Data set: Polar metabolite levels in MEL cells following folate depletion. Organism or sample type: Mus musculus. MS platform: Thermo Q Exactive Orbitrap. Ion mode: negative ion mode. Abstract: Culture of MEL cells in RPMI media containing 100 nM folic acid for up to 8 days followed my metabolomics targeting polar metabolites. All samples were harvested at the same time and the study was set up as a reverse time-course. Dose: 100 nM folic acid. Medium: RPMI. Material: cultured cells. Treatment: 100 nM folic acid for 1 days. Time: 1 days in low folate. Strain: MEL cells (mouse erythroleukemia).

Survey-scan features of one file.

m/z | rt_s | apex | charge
349.391 | 1152 | 1.9e5 | -
609.793 | 1152 | 1.8e5 | -
664.785 | 1152 | 1.8e5 | -
253.928 | 1152 | 1.6e5 | -
186.973 | 1152 | 1.6e5 | -
555.828 | 1152 | 1.3e5 | -
101.981 | 1152 | 1.2e5 | -
294.735 | 1152 | 1.2e5 | -
91.745 | 1152 | 1.0e5 | -
373.886 | 1152 | 1.0e5 | -
99.007 | 1154 | 4.7e5 | -
767.755 | 1154 | 3.8e5 | -
454.353 | 1154 | 3.8e5 | -
207.954 | 1154 | 3.7e5 | -
590.817 | 1154 | 3.2e5 | -
478.859 | 1154 | 3.1e5 | -
211.953 | 1154 | 2.8e5 | -
294.919 | 1154 | 2.8e5 | -
896.043 | 1154 | 2.6e5 | -
984.681 | 1154 | 2.5e5 | -
746.759 | 1154 | 2.4e5 | -
402.373 | 1154 | 2.3e5 | -
188.852 | 1154 | 2.2e5 | -
122.931 | 1154 | 1.7e5 | -
189.011 | 1154 | 1.4e5 | -
100.959 | 1154 | 1.3e5 | -
83.726 | 1154 | 9.5e4 | -
825.066 | 1155 | 5.6e5 | -
122.972 | 1155 | 5.4e5 | -
167.961 | 1155 | 5.1e5 | -
228.942 | 1155 | 4.3e5 | -
440.831 | 1155 | 1.9e5 | -
122.923 | 1155 | 1.8e5 | -
591.804 | 1155 | 1.3e5 | -
122.974 | 1157 | 2.4e5 | -
472.849 | 1157 | 1.8e5 | -
311.939 | 1157 | 1.2e5 | -
250.940 | 1157 | 9.4e4 | -
82.975 | 1158 | 4.6e5 | -
100.982 | 1158 | 3.2e5 | -
368.874 | 1158 | 1.0e5 | -
366.886 | 1160 | 2.2e5 | -
332.902 | 1160 | 1.6e5 | -
397.861 | 1161 | 2.8e5 | -
189.027 | 1161 | 1.6e5 | -
344.879 | 1162 | 2.8e5 | -
185.972 | 1162 | 2.2e5 | -
228.917 | 1162 | 1.8e5 | -
122.932 | 1162 | 1.5e5 | -
122.976 | 1162 | 1.4e5 | -
412.888 | 1162 | 1.4e5 | -
138.999 | 1162 | 1.2e5 | -
84.991 | 1162 | 6.8e4 | -
73.728 | 1162 | 5.6e4 | -
291.896 | 1164 | 3.3e5 | -
200.958 | 1165 | 4.8e5 | -
188.949 | 1167 | 3.8e5 | -
328.880 | 1167 | 2.2e5 | -
640.784 | 1167 | 1.6e5 | -
100.952 | 1167 | 9.1e4 | -
222.916 | 1168 | 3.1e5 | -
122.964 | 1168 | 2.8e5 | -
620.788 | 1168 | 2.7e5 | -
100.983 | 1168 | 2.5e5 | -
438.867 | 1168 | 2.3e5 | -
779.737 | 1168 | 2.1e5 | -
567.804 | 1168 | 2.0e5 | -
794.734 | 1168 | 1.2e5 | -
905.697 | 1168 | 7.5e4 | -
564.799 | 1168 | 5.5e4 | -
630.774 | 1168 | 5.2e4 | -
266.930 | 1170 | 5.0e5 | -
562.802 | 1170 | 4.4e5 | -
693.767 | 1170 | 2.1e5 | -
673.772 | 1170 | 2.0e5 | -
885.701 | 1170 | 1.5e5 | -
587.800 | 1170 | 1.5e5 | -
409.358 | 1170 | 1.2e5 | 2
724.091 | 1170 | 1.1e5 | -
843.388 | 1170 | 9.8e4 | -
832.717 | 1170 | 9.8e4 | -
800.058 | 1170 | 6.1e4 | -
726.753 | 1171 | 2.8e5 | -
342.884 | 1171 | 2.3e5 | -
134.986 | 1171 | 2.2e5 | -
799.733 | 1171 | 1.6e5 | -
746.749 | 1171 | 1.5e5 | -
701.754 | 1171 | 1.4e5 | -
292.909 | 1171 | 1.0e5 | -
668.767 | 1171 | 1.0e5 | -
628.775 | 1172 | 5.3e5 | -
840.707 | 1172 | 3.2e5 | -
946.672 | 1172 | 1.6e5 | -
648.771 | 1172 | 1.1e5 | -
293.899 | 1172 | 8.5e4 | -
595.787 | 1172 | 8.4e4 | -
160.965 | 1172 | 8.1e4 | -
94.993 | 1174 | 5.2e5 | -
734.740 | 1174 | 2.5e5 | -
500.827 | 1174 | 1.6e5 | -
681.759 | 1174 | 1.2e5 | -
326.910 | 1174 | 1.2e5 | -
392.882 | 1174 | 9.5e4 | -
372.880 | 1174 | 6.8e4 | -
524.808 | 1174 | 5.7e4 | -
146.966 | 1174 | 4.4e4 | -
113.000 | 1174 | 3.5e4 | -
145.015 | 1174 | 3.1e4 | -
363.861 | 1175 | 3.3e5 | 1
284.899 | 1175 | 3.1e5 | -
383.857 | 1175 | 2.5e5 | -
644.748 | 1175 | 2.2e5 | 1
856.681 | 1175 | 1.5e5 | -
750.716 | 1175 | 1.3e5 | -
656.758 | 1175 | 1.2e5 | -
302.891 | 1175 | 9.5e4 | -
762.726 | 1175 | 8.7e4 | -
689.745 | 1175 | 7.4e4 | -
477.813 | 1175 | 7.3e4 | -
344.854 | 1175 | 5.7e4 | -
454.841 | 1175 | 3.9e4 | -
304.862 | 1175 | 3.4e4 | -
73.030 | 1175 | 3.4e4 | -
472.810 | 1177 | 5.2e5 | -
538.781 | 1177 | 4.1e5 | -
578.775 | 1177 | 2.3e5 | -
288.896 | 1177 | 2.3e5 | -
424.830 | 1177 | 2.1e5 | -
116.929 | 1177 | 1.9e5 | -
286.917 | 1177 | 1.7e5 | -
222.924 | 1177 | 1.7e5 | -
371.848 | 1177 | 1.3e5 | -
516.800 | 1177 | 1.2e5 | -
766.690 | 1177 | 1.0e5 | -
388.869 | 1177 | 8.5e4 | -
474.807 | 1177 | 6.4e4 | -
540.779 | 1177 | 6.3e4 | -
328.889 | 1177 | 6.1e4 | -
194.953 | 1177 | 5.0e4 | -
253.907 | 1177 | 5.0e4 | -
348.876 | 1177 | 4.8e4 | -
178.935 | 1178 | 5.2e5 | -
554.757 | 1178 | 2.6e5 | -
282.904 | 1178 | 1.8e5 | -
220.945 | 1178 | 1.7e5 | -
660.722 | 1178 | 1.6e5 | -
594.749 | 1178 | 1.3e5 | -
187.935 | 1178 | 1.1e5 | -
379.835 | 1178 | 8.0e4 | -
322.897 | 1178 | 7.2e4 | -
184.936 | 1178 | 6.6e4 | -
404.843 | 1178 | 5.4e4 | -
300.874 | 1178 | 3.6e4 | -
306.078 | 1178 | 2.8e4 | -
488.784 | 1180 | 3.0e5 | -
440.804 | 1180 | 1.3e5 | -
244.932 | 1180 | 1.2e5 | -
676.698 | 1180 | 1.1e5 | -
158.951 | 1180 | 1.0e5 | -
532.774 | 1180 | 1.0e5 | -
610.725 | 1180 | 7.7e4 | -
456.778 | 1180 | 7.6e4 | -
388.854 | 1180 | 6.6e4 | -
572.729 | 1180 | 5.2e4 | -
87.020 | 1180 | 3.1e4 | -
304.870 | 1181 | 3.8e5 | -
184.930 | 1181 | 3.0e5 | -
504.758 | 1181 | 2.6e5 | -
216.932 | 1181 | 2.2e5 | -
570.731 | 1181 | 2.2e5 | -
180.953 | 1181 | 1.8e5 | -
161.958 | 1181 | 1.8e5 | -
238.890 | 1181 | 1.7e5 | -
202.941 | 1181 | 9.4e4 | -
626.699 | 1181 | 8.9e4 | -
426.811 | 1181 | 7.7e4 | -
506.756 | 1181 | 7.7e4 | -
364.850 | 1181 | 6.7e4 | -
278.882 | 1181 | 5.9e4 | -
306.868 | 1181 | 5.7e4 | -
324.857 | 1181 | 5.7e4 | -
670.688 | 1181 | 5.2e4 | -
360.828 | 1181 | 4.9e4 | -
309.874 | 1181 | 4.2e4 | -
628.697 | 1181 | 3.8e4 | -
344.864 | 1181 | 3.6e4 | -
586.705 | 1183 | 1.9e5 | -
466.764 | 1183 | 1.7e5 | -
404.828 | 1183 | 1.5e5 | -
548.748 | 1183 | 1.1e5 | -
588.703 | 1183 | 6.9e4 | -
642.672 | 1183 | 6.2e4 | -
708.645 | 1183 | 5.5e4 | -
269.881 | 1183 | 5.3e4 | -
686.663 | 1183 | 5.0e4 | -
420.817 | 1183 | 4.3e4 | -
112.963 | 1183 | 3.6e4 | -
602.679 | 1184 | 2.2e5 | -
520.732 | 1184 | 2.1e5 | -
442.784 | 1184 | 2.0e5 | -
